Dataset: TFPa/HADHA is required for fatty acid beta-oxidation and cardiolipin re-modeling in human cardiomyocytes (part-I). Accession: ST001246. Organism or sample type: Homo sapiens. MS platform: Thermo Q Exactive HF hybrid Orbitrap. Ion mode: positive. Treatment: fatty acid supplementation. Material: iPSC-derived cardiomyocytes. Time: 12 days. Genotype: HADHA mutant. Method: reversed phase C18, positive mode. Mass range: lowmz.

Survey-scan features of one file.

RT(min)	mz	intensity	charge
3.76	691.4182	2.3e5	1
3.76	198.1766	2.2e5	-
3.77	214.1012	8.0e5	-
3.77	214.0705	2.6e5	-
3.78	163.1328	3.1e6	-
3.78	836.5437	9.1e5	1
3.78	841.4992	6.2e5	1
3.78	863.4812	4.1e5	1
3.78	819.5163	2.5e5	1
3.78	676.4914	2.1e5	-
3.81	420.3189	6.1e5	-
3.81	750.5639	3.4e5	1
3.81	698.5115	2.2e5	1
3.84	817.4990	1.2e6	1
3.84	795.5166	6.2e5	1
3.84	132.1382	4.4e5	-
3.84	465.3767	3.5e5	-
3.84	777.5069	2.1e5	-
3.84	812.5438	2.1e6	1
3.84	719.5701	1.4e6	1
3.84	361.2736	1.3e6	1
3.84	839.4811	6.4e5	1
3.84	582.3939	3.4e5	1
3.84	338.2326	2.6e5	-
3.84	741.5520	2.3e5	-
3.84	553.4074	2.3e5	1
3.84	195.1227	2.2e5	-
3.86	187.0575	4.1e5	-
3.86	726.5070	4.1e5	1
3.86	520.4361	2.9e5	-
3.87	228.1048	3.5e5	-
3.87	838.5578	2.4e5	1
3.88	233.1121	3.9e5	-
3.89	337.2737	2.2e6	1
3.89	788.5438	1.5e6	1
3.89	776.5797	1.2e6	1
3.89	793.4992	1.2e6	1
3.89	642.2107	7.7e5	1
3.89	771.5170	6.8e5	1
3.89	815.4809	6.1e5	1
3.89	798.5637	4.6e5	1
3.89	447.3830	3.9e5	1
3.89	774.5639	3.3e5	1
3.91	163.1328	3.1e6	-
3.91	214.1017	9.1e5	-
3.91	217.0885	6.6e5	-
3.91	216.0945	6.5e5	-
3.91	159.0303	5.2e5	-
3.91	160.0228	3.7e5	-
3.91	214.1086	3.0e5	-
3.91	130.1613	2.9e5	-
3.93	934.6399	3.5e5	1
3.94	636.4963	2.0e6	1
3.94	131.1623	1.7e6	-
3.94	1169.7148	8.4e5	1
3.94	1191.6963	5.4e5	1
3.94	367.2672	5.5e5	-
3.94	712.5278	2.4e5	-
3.94	455.3130	2.4e5	-
3.95	752.5222	5.8e5	1
3.95	433.3310	5.4e5	1
3.96	862.5590	5.8e5	1
3.96	361.2735	5.0e5	-
3.96	867.5149	3.2e5	1
3.96	139.1230	2.9e5	-
3.96	198.1766	2.7e5	-
3.97	163.1328	3.0e6	-
3.97	366.3730	2.1e6	1
3.98	762.5281	2.3e5	-
3.98	767.4827	2.3e5	-
3.99	726.5069	5.7e5	1
4.00	717.5539	3.7e5	1
4.00	323.1965	2.6e5	-
4.01	843.5144	4.0e5	1
4.01	363.2892	4.4e5	1
4.01	387.2892	2.5e5	1
4.02	662.5119	6.2e5	1
4.02	337.2737	5.8e5	1
4.02	814.5590	5.0e5	1
4.02	592.4333	4.2e5	1
4.02	819.5148	3.2e5	1
4.04	380.2793	1.2e6	-
4.04	798.5641	4.1e5	1
4.04	1175.7015	2.7e6	1
4.04	778.5381	1.0e6	1
4.04	700.5724	9.2e5	1
4.04	1197.6835	4.8e5	1
4.04	274.0920	2.5e5	-
4.04	292.1027	2.5e5	-
4.04	520.5084	2.5e5	-
4.04	772.5487	2.4e5	1
4.04	682.5613	2.3e5	1
4.05	712.5275	1.9e6	1
4.05	838.5590	9.5e5	1
4.05	750.5647	4.7e5	1
4.05	828.5545	4.0e5	1
4.05	168.8826	3.8e5	-
4.05	862.6248	3.8e5	1
4.05	1176.2030	2.7e5	1
4.05	385.2733	2.7e5	-
4.05	821.5314	2.7e5	1
4.05	184.0734	2.6e5	-
4.05	168.8872	2.4e5	-
4.05	258.0975	2.4e5	-
4.06	697.5255	2.8e6	1
4.06	722.5336	5.3e5	1
4.06	381.2829	3.7e5	-
4.06	419.3518	2.7e5	-
4.07	200.0737	5.1e5	-
4.08	214.0775	1.1e6	-
4.08	214.0800	9.8e5	-
4.08	325.2203	9.7e5	-
4.08	214.9550	2.3e5	-
4.09	776.2320	9.8e5	-
4.09	777.2331	7.9e5	1
4.09	724.4892	4.9e5	1
4.09	188.0547	3.9e5	-
4.10	864.5746	4.3e5	1
4.10	621.3103	2.6e5	-
4.10	869.5296	2.1e5	1
4.11	216.9227	2.3e5	-
4.12	214.1017	7.0e5	-
4.12	214.1053	3.0e5	-
4.13	670.4677	1.3e6	1
4.14	366.2638	2.1e6	-
4.14	740.5474	4.1e5	1
4.14	772.5485	3.2e5	1
4.14	311.2580	2.7e5	-
4.14	363.2895	2.6e5	1
4.14	435.3595	3.9e5	1
4.14	769.4982	3.0e5	1
4.14	747.5162	2.7e5	1
4.14	781.4987	2.2e5	1
4.15	389.3052	2.7e5	1
4.15	313.2735	2.7e5	-
4.15	776.5796	2.3e5	-
4.16	361.2736	2.2e6	1
4.16	819.5145	1.8e6	1
4.16	700.4892	1.7e6	1
4.16	797.5328	1.4e6	1
4.16	764.5436	4.2e5	1
4.16	175.3865	4.0e5	-
4.16	184.0733	3.6e5	-
4.16	842.5862	3.2e5	1
4.16	573.4878	2.5e5	1
4.16	175.3914	2.3e5	-
4.16	169.6235	2.2e5	-
4.17	840.5750	6.0e5	1
4.17	841.4973	5.7e5	1
4.17	719.5696	5.1e5	1
4.17	538.3678	5.0e5	1
4.17	340.3574	3.2e5	-
4.17	800.5787	2.8e5	1
4.17	800.5199	3.8e5	1
4.17	463.3781	3.2e5	-
4.17	480.4036	2.5e5	-
4.17	632.2272	2.4e5	-
4.18	366.3730	4.4e5	1
4.18	845.5301	2.5e5	1
4.19	788.5438	4.2e5	1
4.19	387.2894	3.0e5	-
4.20	457.3887	1.7e6	1
4.20	495.3445	1.1e6	1
4.20	558.5092	8.5e5	1
4.20	544.4938	7.5e5	1
4.20	537.3292	5.0e5	-
4.20	367.3356	3.8e5	-
4.20	547.3583	3.3e5	1
4.20	501.4266	2.9e5	1
4.20	530.4775	2.3e5	-
4.21	131.1623	1.8e6	-
4.21	236.1675	1.1e6	-
4.21	448.3909	8.0e5	1
4.21	447.3467	7.7e5	1
4.21	132.1382	4.5e5	-
4.21	826.5420	2.7e5	-
4.22	795.5145	2.7e6	1
4.22	773.5323	2.4e6	1
4.22	925.7469	1.2e6	1
4.22	817.4964	6.9e5	1
4.22	135.0838	4.5e5	-
4.22	818.5896	2.5e5	-
4.23	469.3652	3.0e6	1
4.23	492.4407	1.5e6	1
4.23	926.5750	3.5e5	-
4.23	548.5038	2.8e5	1
4.23	646.7383	2.6e5	-
4.24	750.5043	7.3e5	1
4.24	171.1491	6.1e5	1
4.24	784.5855	4.5e5	1
4.24	808.5116	2.1e5	-
4.25	156.1131	1.2e6	-
4.25	383.3309	4.5e5	1
4.25	427.3779	4.3e5	1
4.25	444.4047	4.3e5	1
4.25	472.4361	2.5e5	-
4.25	856.3048	2.3e5	-
4.27	804.5532	2.7e6	1
4.27	677.5591	2.4e6	1
4.27	854.5694	1.4e6	1
